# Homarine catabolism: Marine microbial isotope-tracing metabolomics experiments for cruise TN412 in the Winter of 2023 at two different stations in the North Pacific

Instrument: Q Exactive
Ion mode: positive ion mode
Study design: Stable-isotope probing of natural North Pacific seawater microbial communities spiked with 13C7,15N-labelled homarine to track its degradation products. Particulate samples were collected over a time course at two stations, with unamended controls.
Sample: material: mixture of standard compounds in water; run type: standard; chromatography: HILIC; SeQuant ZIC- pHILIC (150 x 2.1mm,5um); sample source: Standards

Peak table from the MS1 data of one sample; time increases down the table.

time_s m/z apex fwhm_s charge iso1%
1457 167.093 3.1e4 23 - -
1457 125.986 2.5e4 9 - -
1457 83.536 1.8e5 81 - -
1457 96.053 1.1e5 77 - -
1457 113.096 2.6e4 50 - -
1457 214.255 2.6e4 14 - -
1458 151.035 7.0e4 103 - -
1458 91.042 5.1e4 80 - -
1458 177.026 2.8e4 32 - -
1459 212.074 2.5e5 74 - -
1459 210.058 1.4e5 83 - -
1459 120.033 9.9e4 114 - -
1459 191.957 5.4e4 34 - -
1459 182.078 5.1e4 16 - -
1459 153.010 3.3e4 32 - -
1459 216.969 2.9e4 57 - -
1460 83.038 1.1e5 14 - -
1460 136.022 9.1e4 132 - -
1460 94.546 9.0e4 20 - -
1460 150.977 4.6e4 34 - -
1460 128.019 4.0e4 57 - -
1460 135.077 3.9e4 12 - -
1460 167.107 3.8e4 56 - -
1460 202.005 3.4e4 47 - -
1461 289.985 4.3e4 45 - -
1461 271.008 4.3e4 44 - -
1461 127.076 3.9e4 8 - -
1461 213.939 2.7e4 29 - -
1461 123.117 2.7e4 45 - -
1461 132.077 2.5e4 7 - -
1462 93.022 2.3e5 50 - -
1462 185.154 3.1e4 21 - -
1462 81.045 2.6e4 35 - -
1462 168.069 2.4e4 10 - -
1463 118.087 1.8e5 68 - -
1463 120.085 3.0e4 18 - -
1464 113.071 2.5e5 94 - -
1464 112.087 1.2e5 18 - -
1464 116.082 8.3e4 21 - -
1464 142.098 7.8e4 8 - -
1464 214.971 7.3e4 41 - -
1464 139.098 6.6e4 11 - -
1464 131.082 5.3e4 21 - -
1464 172.116 2.8e4 38 - -
1464 154.098 2.7e4 29 - -
1465 128.082 8.6e4 12 - -
1465 105.045 7.3e4 67 - -
1465 88.024 5.3e4 10 - -
1465 196.961 4.2e4 22 - -
1465 178.023 3.4e4 55 - -
1465 98.978 3.2e4 33 - -
1465 89.035 2.5e4 30 - -
1466 118.986 4.3e4 46 - -
1467 83.061 2.4e5 52 - -
1467 73.077 1.3e5 21 - -
1467 69.045 1.0e5 7 - -
1467 137.082 9.0e4 49 - -
1467 98.991 5.1e4 10 - -
1467 127.050 3.4e4 28 - -
1467 141.066 3.3e4 10 - -
1467 195.088 2.6e4 20 - -
1468 97.077 1.7e5 76 - -
1468 165.114 3.8e4 46 - -
1468 127.075 3.8e4 7 - -
1468 111.081 3.5e4 39 - -
1468 163.098 3.3e4 34 - -
1468 74.976 2.9e4 40 - -
1468 181.108 2.4e4 11 - -
1469 111.092 2.1e5 11 - -
1469 109.076 7.0e4 19 - -
1469 151.098 5.1e4 16 - -
1469 113.964 3.5e4 23 - -
1469 122.072 1.4e5 62 - -
1469 117.066 1.1e5 21 - -
1469 111.056 9.5e4 95 - -
1469 136.087 4.2e4 22 - -
1469 124.051 3.6e4 77 - -
1469 149.082 2.4e4 27 - -
1470 140.082 2.1e5 57 - -
1470 99.056 2.0e5 83 - -
1470 124.087 2.0e5 22 - -
1470 128.118 1.7e5 8 - -
1470 233.112 1.4e5 94 - -
1470 110.072 1.3e5 98 - -
1470 86.084 1.1e5 17 - -
1470 70.066 1.0e5 48 - -
1470 130.098 9.3e4 14 - -
1470 117.103 9.2e4 12 - -
1470 115.087 7.7e4 8 - -
1470 100.087 6.1e4 23 - -
1470 99.092 4.5e4 24 - -
1470 141.005 4.4e4 14 - -
1470 71.061 3.5e4 14 - -
1470 138.103 3.2e4 40 - -
1470 153.114 3.0e4 16 - -
1471 76.040 2.2e5 17 - -
1471 217.089 1.8e5 95 - -
1471 142.098 8.9e4 9 - -
1471 212.938 8.2e4 35 - -
1471 139.098 5.7e4 7 - -
1471 94.066 5.6e4 104 - -
1471 239.965 3.6e4 42 - -
1471 144.113 2.7e4 8 - -
1472 116.989 1.1e5 24 - -
1472 95.019 9.1e4 33 - -
1472 68.050 3.6e4 17 - -
1472 215.972 3.1e4 48 - -
1473 114.067 1.1e5 71 - -
1473 219.048 1.1e5 83 1 16
1473 252.931 3.3e4 30 - -
1474 216.095 1.7e5 95 - -
1474 259.148 7.6e4 70 - -
1474 142.004 7.3e4 34 - -
1474 104.908 4.8e4 58 - -
1474 253.965 2.9e4 40 - -
1475 223.987 6.6e4 44 - -
1475 172.959 5.2e4 35 - -
1475 115.095 4.5e4 59 - -
1475 122.060 2.9e4 35 - -
1476 154.948 1.3e5 40 - -
1476 170.926 4.0e4 33 - -
1476 80.035 3.7e4 31 - -
1476 92.043 2.8e4 41 - -
1476 198.971 2.6e4 24 - -
1476 166.098 2.6e4 44 - -
1477 296.046 2.9e4 36 - -
1477 118.050 2.7e4 21 - -
1478 159.030 1.9e5 74 - -
1478 236.953 1.0e5 29 - -
1478 105.045 8.6e4 25 - -
1478 98.991 7.7e4 12 - -
1478 195.975 7.0e4 38 - -
1478 119.040 5.3e4 96 - -
1478 238.951 3.7e4 30 - -
1478 194.940 3.5e4 26 - -
1478 228.105 3.2e4 7 - -
1478 71.050 2.9e4 72 - -
1478 156.946 2.6e4 8 - -
1479 160.023 1.3e5 75 - -
1479 304.923 4.1e4 23 - -
1479 328.905 3.7e4 25 - -
1480 94.546 6.8e4 13 - -
1480 234.077 6.0e4 29 - -
1480 99.971 4.8e4 51 - -
1480 105.066 4.1e4 22 - -
1480 278.910 3.9e4 29 - -
1480 223.096 2.4e4 9 - -
1481 260.912 1.1e5 24 - -
1481 71.030 1.0e5 43 - -
1481 368.897 6.7e4 21 - -
1481 88.024 6.4e4 10 - -
1481 179.997 5.6e4 31 - -
1481 127.075 3.9e4 9 - -
1481 252.916 2.8e4 22 - -
1482 83.038 1.0e5 13 - -
1482 136.950 5.9e4 26 - -
1482 187.945 5.5e4 20 - -
1482 121.973 5.1e4 22 - -
1482 92.035 4.9e4 31 - -
1482 267.977 3.7e4 39 - -
1482 392.288 3.1e4 22 - -
1482 201.021 2.7e4 16 - -
1483 98.991 9.0e4 16 - -
1483 122.970 6.1e4 26 - -
1483 109.102 4.5e4 52 - -
1483 234.918 4.2e4 17 - -
1483 70.013 2.8e4 24 - -
1484 80.980 1.1e5 29 - -
1484 79.019 1.0e5 67 - -
1484 168.946 4.7e4 23 - -
1484 303.959 2.8e4 23 - -
1484 156.946 2.7e4 9 - -
1484 176.093 2.6e4 20 - -
1485 244.935 1.6e5 25 - -
1485 202.922 1.3e5 22 - -
1485 123.007 9.9e4 28 - -
1485 246.932 7.0e4 19 - -
1485 88.024 6.5e4 10 - -
1485 245.936 5.3e4 22 - -
1485 350.899 5.1e4 21 - -
1485 288.924 4.5e4 20 - -
1485 326.884 4.5e4 22 - -
1485 228.934 3.0e4 17 - -
1485 184.057 2.7e4 17 - -
1485 202.005 2.5e4 8 - -
1485 151.112 2.5e4 15 - -
1485 392.856 2.5e4 19 - -
1485 289.958 2.4e4 9 - -
1486 292.908 9.4e4 21 - -
1486 156.983 2.5e4 15 - -
1487 226.937 1.5e5 22 - -
1487 178.963 1.2e5 29 - -
1487 318.903 5.1e4 26 - -
1487 370.895 3.5e4 16 - -
1487 303.926 3.4e4 25 - -
1487 127.075 3.3e4 6 - -
1487 286.925 3.3e4 24 - -
1487 62.025 2.8e4 31 - -
1488 284.927 1.2e5 22 - -
1488 222.953 8.6e4 27 - -
1488 137.984 7.8e4 28 - -
1488 302.925 7.4e4 26 - -
1488 218.955 7.3e4 23 - -
1488 196.974 6.6e4 28 - -
1488 219.990 4.8e4 27 - -
1488 262.910 3.5e4 14 - -
1488 358.880 3.5e4 15 - -
1488 224.950 2.9e4 24 - -
1488 149.082 2.6e4 15 - -
1488 304.890 2.5e4 19 - -
1489 140.017 3.8e4 11 - -
1489 223.953 3.6e4 26 - -
1490 86.061 1.9e5 35 - -
1490 300.905 3.8e4 23 - -
1490 222.917 3.0e4 24 - -
1490 133.061 2.8e4 12 - -
1491 236.898 3.2e4 27 - -
1492 179.964 3.4e4 29 - -
1493 162.929 1.6e5 26 - -
1493 83.039 6.3e4 9 - -
1493 198.008 5.8e4 26 - -
1493 64.017 4.1e4 29 - -
1493 285.928 3.7e4 22 - -
1493 104.091 2.4e4 6 - -
1493 95.019 9.5e4 10 - -
1493 200.043 2.6e4 27 - -
1494 170.027 5.4e4 62 - -
1494 204.942 4.1e4 5 - -
1494 253.965 3.2e4 11 - -
1494 102.029 3.1e4 15 - -
1494 77.009 2.9e4 52 - -
1495 88.024 7.2e4 4 - -
1495 120.024 6.2e4 17 - -
1495 188.942 5.5e4 22 - -
1495 268.894 4.8e4 24 - -
1495 163.033 2.6e4 23 - -
1496 220.920 1.8e5 27 - -
1496 87.092 1.7e5 14 - -
1496 236.072 1.4e5 34 - -
1496 124.004 1.1e5 24 - -
1496 237.954 4.2e4 31 - -
1496 141.077 3.0e4 7 - -
1496 199.181 2.6e4 19 - -
1497 77.039 2.2e5 45 - -
1497 73.077 1.7e5 4 - -
1497 142.004 7.9e4 15 - -
1497 125.082 6.3e4 44 - -
1497 226.053 5.8e4 86 - -
1498 68.050 1.4e5 3 - -
1498 71.061 7.4e4 5 - -
